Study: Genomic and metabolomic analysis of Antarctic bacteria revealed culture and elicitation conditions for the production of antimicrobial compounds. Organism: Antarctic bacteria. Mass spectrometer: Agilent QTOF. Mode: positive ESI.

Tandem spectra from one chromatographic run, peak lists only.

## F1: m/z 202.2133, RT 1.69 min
#mz | norm. int.
57.069 | 100
68.046 | 37
91.059 | 24
115.004 | 13
131.069 | 20

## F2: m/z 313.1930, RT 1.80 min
#mz | norm. int.
67.056 | 2
90.978 | 2
91.051 | 3
95.043 | 2
100.079 | 3
102.052 | 4
119.087 | 3
121.068 | 4
133.100 | 2
136.066 | 2
149.043 | 2
151.031 | 3
152.071 | 3
160.063 | 2
167.040 | 3
192.044 | 2
198.107 | 2
212.103 | 4
218.114 | 3
242.075 | 4
267.149 | 2
270.090 | 4
271.150 | 14
272.209 | 5
298.099 | 2
298.181 | 2
298.275 | 3
313.197 | 100

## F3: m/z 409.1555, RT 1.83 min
#mz | norm. int.
120.083 | 4
215.117 | 11
216.116 | 1
235.098 | 4
242.117 | 5
283.096 | 1
364.130 | 2
389.229 | 2
391.146 | 24
391.246 | 1
392.149 | 6
393.147 | 8
395.259 | 4
409.160 | 100

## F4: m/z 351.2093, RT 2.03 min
#mz | norm. int.
126.057 | 1
173.057 | 2
174.090 | 3
175.067 | 1
179.153 | 2
184.112 | 2
214.066 | 1
227.088 | 1
245.075 | 2
248.120 | 1
251.097 | 3
293.169 | 1
333.189 | 4
336.315 | 1
351.212 | 100

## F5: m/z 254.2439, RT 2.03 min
#mz | norm. int.
86.061 | 1
88.079 | 2
93.068 | 5
95.083 | 4
100.073 | 8
108.085 | 4
135.115 | 3
209.117 | 4
226.092 | 2
236.202 | 1
237.112 | 7
237.197 | 1
239.178 | 4
243.787 | 1
254.246 | 100

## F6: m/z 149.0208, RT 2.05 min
#mz | norm. int.
53.050 | 5
56.073 | 12
65.056 | 100
68.077 | 12
77.024 | 5
79.077 | 9
88.094 | 15
93.052 | 73
95.065 | 13
107.074 | 6
115.022 | 5
121.049 | 85
123.049 | 4

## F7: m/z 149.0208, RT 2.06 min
#mz | norm. int.
65.056 | 100
66.062 | 30
67.073 | 8
77.062 | 14
88.951 | 12
91.074 | 11
93.075 | 28
121.052 | 12

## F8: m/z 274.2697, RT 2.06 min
#mz | norm. int.
57.086 | 100
69.085 | 71
81.052 | 64
83.103 | 32
105.091 | 27
106.110 | 40
121.083 | 87
123.099 | 28
125.114 | 20
160.098 | 53
161.150 | 45
192.125 | 44
219.152 | 35
248.160 | 21
256.293 | 39
257.182 | 36

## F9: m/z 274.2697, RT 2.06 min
#mz | norm. int.
55.071 | 22
56.066 | 6
56.979 | 6
57.087 | 73
58.082 | 6
59.027 | 9
59.064 | 15
62.078 | 9
68.075 | 14
70.083 | 100
71.084 | 15
79.071 | 13
81.092 | 6
85.118 | 6
88.094 | 49
89.102 | 7
93.088 | 15
95.104 | 9
105.090 | 5
107.066 | 12
122.115 | 8
131.039 | 5
133.084 | 14
145.098 | 9
216.199 | 9
244.048 | 6
261.168 | 8
268.187 | 5

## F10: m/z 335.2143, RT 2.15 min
#mz | norm. int.
81.067 | 1
193.051 | 2
197.079 | 1
231.059 | 1
307.172 | 2
319.184 | 1
335.218 | 100

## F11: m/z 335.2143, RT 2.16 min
#mz | norm. int.
93.072 | 2
98.046 | 3
109.063 | 8
125.127 | 2
126.087 | 8
129.050 | 5
130.049 | 1
132.115 | 1
149.089 | 5
163.069 | 1
165.076 | 2
184.111 | 3
184.204 | 4
195.094 | 3
197.089 | 3
206.148 | 5
212.231 | 2
247.085 | 3
264.043 | 1
274.107 | 2
289.175 | 2
293.235 | 3
300.285 | 2
309.266 | 2
318.239 | 4
320.192 | 5
333.285 | 1
335.215 | 100

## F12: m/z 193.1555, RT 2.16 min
#mz | norm. int.
57.032 | 5
67.052 | 37
71.047 | 19
72.051 | 10
78.042 | 21
81.069 | 5
82.038 | 17
94.071 | 23
95.082 | 16
96.088 | 16
97.065 | 20
109.025 | 8
109.062 | 30
114.125 | 10
117.071 | 17
123.080 | 100
123.113 | 12
133.100 | 27
140.045 | 19
148.108 | 10
167.049 | 8
167.121 | 8
180.005 | 23
193.157 | 25

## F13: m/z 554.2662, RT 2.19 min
#mz | norm. int.
169.197 | 7
214.257 | 6
221.094 | 11
283.174 | 8
342.654 | 8
355.203 | 9
374.126 | 5
443.172 | 7
451.357 | 5
471.131 | 7
479.355 | 13
501.369 | 3
552.436 | 1
554.269 | 100

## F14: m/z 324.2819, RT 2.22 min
#mz | norm. int.
89.061 | 24
99.077 | 4
125.095 | 8
154.119 | 4
177.093 | 7
184.075 | 9
216.186 | 8
225.123 | 4
241.144 | 5
280.166 | 4
281.145 | 6
306.166 | 5
307.294 | 5
308.157 | 10
309.201 | 4
324.284 | 100

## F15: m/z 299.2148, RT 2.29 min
#mz | norm. int.
86.057 | 6
88.076 | 4
100.074 | 9
104.068 | 5
106.086 | 8
196.076 | 3
240.266 | 7
282.278 | 100
283.281 | 22
284.298 | 7
299.214 | 5

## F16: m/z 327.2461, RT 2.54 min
#mz | norm. int.
327.273 | 100
327.364 | 1

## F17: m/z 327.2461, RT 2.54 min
#mz | norm. int.
85.120 | 21
87.066 | 44
104.090 | 51
106.106 | 100
220.115 | 20
268.319 | 20
312.343 | 79
313.351 | 46

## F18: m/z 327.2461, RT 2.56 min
#mz | norm. int.
86.107 | 28
88.085 | 48
106.095 | 77
257.279 | 15
268.308 | 100
274.279 | 30
310.320 | 28
311.327 | 13
312.332 | 23
313.238 | 9

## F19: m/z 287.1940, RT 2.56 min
#mz | norm. int.
57.078 | 62
105.007 | 44
148.082 | 90
219.183 | 48
269.312 | 100
271.123 | 62

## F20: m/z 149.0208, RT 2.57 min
#mz | norm. int.
53.050 | 20
65.049 | 14
67.064 | 19
69.079 | 39
81.042 | 100
82.072 | 17
89.070 | 39
90.077 | 20
93.044 | 28
107.093 | 17
109.108 | 20
121.040 | 24
133.030 | 19

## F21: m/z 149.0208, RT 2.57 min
#mz | norm. int.
53.045 | 37
65.047 | 43
66.049 | 17
82.048 | 11
93.043 | 100
93.076 | 28
94.074 | 29
107.065 | 9
121.042 | 63
122.041 | 12
123.044 | 4
124.081 | 12
133.027 | 26

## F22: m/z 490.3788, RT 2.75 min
#mz | norm. int.
59.047 | 24
69.071 | 30
74.066 | 44
94.061 | 19
97.063 | 33
123.117 | 12
140.066 | 100
174.130 | 17
195.082 | 53
196.076 | 16
256.258 | 10
263.179 | 9
270.311 | 18
271.108 | 11
315.201 | 15
345.178 | 31
372.319 | 33
373.294 | 36
374.307 | 37
391.144 | 9
391.267 | 15
391.314 | 87
391.773 | 10
444.387 | 22
445.365 | 11
472.376 | 13
472.491 | 12
473.368 | 18

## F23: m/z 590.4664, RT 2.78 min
#mz | norm. int.
187.070 | 13
225.046 | 82
227.130 | 100
312.156 | 90
385.122 | 32
386.020 | 28
392.766 | 60
413.277 | 42
441.225 | 77
479.333 | 36
526.237 | 34
532.991 | 81
548.234 | 30
575.377 | 51

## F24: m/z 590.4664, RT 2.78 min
#mz | norm. int.
98.915 | 6
140.076 | 10
152.084 | 13
161.059 | 11
261.164 | 7
265.202 | 18
302.217 | 6
310.193 | 16
331.176 | 7
364.235 | 7
369.235 | 6
371.173 | 9
376.177 | 9
393.166 | 15
461.265 | 23
462.221 | 7
473.396 | 6
525.294 | 7
525.335 | 14
535.291 | 6
536.224 | 9
544.280 | 9
558.237 | 11
563.348 | 17
565.152 | 7
574.304 | 7
576.372 | 7
590.469 | 100

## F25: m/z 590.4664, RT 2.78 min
#mz | norm. int.
83.084 | 44
125.093 | 91
160.033 | 33
171.052 | 75
207.137 | 37
210.104 | 28
214.122 | 44
215.099 | 48
220.140 | 35
234.110 | 39
241.160 | 59
247.201 | 39
253.012 | 38
268.100 | 97
307.240 | 26
309.317 | 100
324.176 | 95
325.074 | 28
336.317 | 77
374.281 | 39
434.159 | 33
440.220 | 30
486.300 | 26
491.397 | 47
524.233 | 28
527.366 | 50
555.358 | 37
558.393 | 30

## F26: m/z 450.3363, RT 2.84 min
#mz | norm. int.
70.064 | 1
83.048 | 1
102.036 | 2
133.070 | 2
149.050 | 1
175.140 | 1
230.251 | 1
239.155 | 1
258.031 | 1
282.270 | 1
284.290 | 10
285.293 | 2
286.258 | 1
313.257 | 1
332.172 | 4
406.316 | 1
435.366 | 7
436.368 | 5
439.243 | 2
448.387 | 1
450.341 | 100

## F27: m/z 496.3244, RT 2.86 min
#mz | norm. int.
123.043 | 10
256.265 | 100
257.271 | 31
274.271 | 20

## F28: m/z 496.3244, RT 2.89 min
#mz | norm. int.
88.080 | 2
219.759 | 2
231.265 | 1
234.055 | 1
256.264 | 9
257.266 | 4
309.376 | 1
361.317 | 3
478.324 | 2
493.348 | 2
493.401 | 1
496.329 | 100

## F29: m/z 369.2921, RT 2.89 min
#mz | norm. int.
133.083 | 4
369.295 | 100

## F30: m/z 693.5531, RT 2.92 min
#mz | norm. int.
133.084 | 53
215.053 | 48
235.164 | 87
313.287 | 33
342.763 | 28
473.826 | 68
589.321 | 100
689.649 | 29
690.122 | 58

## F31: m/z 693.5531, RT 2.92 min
#mz | norm. int.
71.083 | 51
117.088 | 100
133.082 | 26
140.048 | 18
280.183 | 16
307.269 | 14
309.139 | 11
310.239 | 20
336.201 | 10
400.176 | 24
419.174 | 14
492.267 | 25
532.288 | 23
561.856 | 23
637.359 | 17
678.545 | 19

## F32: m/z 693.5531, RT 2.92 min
#mz | norm. int.
99.079 | 2
133.069 | 3
149.098 | 4
159.049 | 5
184.127 | 4
209.131 | 3
269.136 | 2
274.270 | 2
283.285 | 2
284.285 | 4
311.289 | 3
327.177 | 2
340.195 | 1
370.191 | 4
397.246 | 2
421.327 | 3
442.194 | 3
476.302 | 1
519.247 | 1
522.339 | 1
538.296 | 1
557.381 | 6
579.421 | 4
584.423 | 3
601.094 | 3
629.318 | 2
651.220 | 4
693.563 | 100

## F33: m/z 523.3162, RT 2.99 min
#mz | norm. int.
131.822 | 1
174.058 | 1
177.112 | 2
309.736 | 1
381.297 | 2
397.414 | 2
404.287 | 1
463.298 | 3
464.327 | 2
491.393 | 1
494.296 | 1
508.430 | 2
509.391 | 2
523.321 | 100

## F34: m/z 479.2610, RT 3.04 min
#mz | norm. int.
151.073 | 13
156.185 | 24
347.215 | 19
411.101 | 32
415.269 | 15
463.395 | 85
465.372 | 6
466.267 | 10
479.261 | 100

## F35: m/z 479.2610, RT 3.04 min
#mz | norm. int.
79.017 | 33
113.072 | 67
137.057 | 68
174.117 | 45
256.125 | 77
343.219 | 76
365.285 | 12
397.207 | 94
419.373 | 79
420.372 | 100

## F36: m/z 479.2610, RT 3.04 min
#mz | norm. int.
97.103 | 62
159.033 | 7
187.113 | 14
195.114 | 69
196.078 | 99
225.076 | 37
255.270 | 100
313.314 | 74
324.264 | 62
347.097 | 12
396.352 | 38

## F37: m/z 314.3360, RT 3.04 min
#mz | norm. int.
85.098 | 10
177.124 | 9
270.162 | 3
314.339 | 100

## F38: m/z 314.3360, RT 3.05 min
#mz | norm. int.
111.114 | 64
147.016 | 80
217.998 | 48
296.326 | 65
297.089 | 100

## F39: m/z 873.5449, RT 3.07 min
#mz | norm. int.
215.160 | 1
545.395 | 1
715.503 | 1
869.365 | 1
870.274 | 2
873.554 | 100

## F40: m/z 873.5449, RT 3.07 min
#mz | norm. int.
59.048 | 11
71.089 | 3
87.041 | 6
100.073 | 7
125.090 | 8
177.117 | 3
229.214 | 6
238.183 | 4
270.993 | 2
349.208 | 2
363.100 | 2
494.393 | 2
511.389 | 2
553.224 | 5
565.895 | 15
575.512 | 3
578.221 | 3
591.352 | 3
629.362 | 2
655.291 | 5
658.304 | 3
706.317 | 3
711.514 | 5
714.504 | 2
732.491 | 2
817.440 | 2
840.571 | 4
873.548 | 100

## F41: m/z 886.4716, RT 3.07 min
#mz | norm. int.
125.100 | 1
261.118 | 2
411.265 | 2
594.248 | 1
619.530 | 2
668.305 | 1
690.223 | 3
697.489 | 2
725.513 | 2
772.775 | 1
819.008 | 2
830.418 | 8
830.450 | 2
842.268 | 1
886.479 | 100

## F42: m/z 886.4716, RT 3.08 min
#mz | norm. int.
59.047 | 9
87.043 | 11
117.090 | 7
160.036 | 9
200.135 | 8
219.175 | 8
276.084 | 7
319.085 | 10
362.102 | 7
559.209 | 7
571.321 | 7
594.234 | 14
595.242 | 11
612.252 | 57
613.256 | 15
614.268 | 10
670.263 | 8
701.341 | 7
707.516 | 7
725.504 | 16
725.528 | 17
726.524 | 9
811.457 | 7
830.420 | 100
831.417 | 96
832.421 | 28
865.101 | 9
886.483 | 29

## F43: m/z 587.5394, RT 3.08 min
#mz | norm. int.
105.065 | 6
132.100 | 5
145.097 | 3
200.203 | 3
230.164 | 3
250.183 | 6
359.197 | 2
584.920 | 1
587.547 | 100

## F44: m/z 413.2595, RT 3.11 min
#mz | norm. int.
95.084 | 20
111.078 | 7
301.139 | 36
335.027 | 5
397.285 | 21
413.262 | 100

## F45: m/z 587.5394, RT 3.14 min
#mz | norm. int.
458.831 | 1
587.547 | 100

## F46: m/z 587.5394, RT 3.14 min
#mz | norm. int.
151.095 | 1
219.170 | 1
275.165 | 1
519.269 | 1
587.548 | 100

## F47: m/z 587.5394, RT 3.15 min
#mz | norm. int.
83.083 | 1
96.091 | 1
99.040 | 1
102.027 | 1
102.114 | 1
136.091 | 1
193.082 | 1
194.122 | 1
205.087 | 1
211.049 | 1
212.203 | 1
220.055 | 1
281.295 | 1
293.180 | 1
333.203 | 1
351.696 | 1
477.322 | 1
587.546 | 100

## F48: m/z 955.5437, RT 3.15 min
#mz | norm. int.
461.377 | 8
484.343 | 16
701.486 | 3
727.494 | 5
859.888 | 4
883.308 | 5
887.565 | 100
888.247 | 9
888.554 | 25
888.618 | 18
889.206 | 7
889.555 | 9
889.588 | 6
890.186 | 6
890.557 | 7
901.587 | 3
909.452 | 5
909.536 | 19
910.553 | 25
912.474 | 6
912.516 | 4
950.225 | 5
950.505 | 6
950.900 | 8

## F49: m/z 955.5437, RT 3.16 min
#mz | norm. int.
59.049 | 11
88.049 | 13
101.097 | 9
109.103 | 17
140.066 | 9
242.295 | 6
320.034 | 13
645.344 | 16
667.317 | 7
671.396 | 7
678.378 | 8
700.419 | 6
701.497 | 13
702.469 | 13
702.509 | 11
709.461 | 10
757.503 | 8
833.500 | 11
843.273 | 8
846.449 | 6
887.562 | 100
888.572 | 51
889.567 | 17
889.601 | 8
898.495 | 8
899.516 | 6
901.519 | 6
911.557 | 8

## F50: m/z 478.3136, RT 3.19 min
#mz | norm. int.
88.073 | 6
162.126 | 11
197.075 | 3
257.106 | 6
258.122 | 5
271.123 | 4
285.129 | 5
286.143 | 3
300.160 | 4
313.330 | 3
324.302 | 3
329.195 | 17
330.211 | 3
347.154 | 3
361.152 | 5
386.154 | 4
390.198 | 7
405.207 | 5
405.229 | 3
406.214 | 4
433.991 | 5
434.257 | 35
435.264 | 10
436.257 | 7
448.270 | 4
449.274 | 5
450.282 | 5
478.319 | 100

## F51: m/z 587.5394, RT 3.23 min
#mz | norm. int.
67.015 | 2
83.085 | 4
85.967 | 1
95.085 | 2
102.090 | 4
149.044 | 5
149.128 | 4
226.243 | 2
240.228 | 3
241.235 | 3
405.330 | 2
585.348 | 1
587.545 | 100
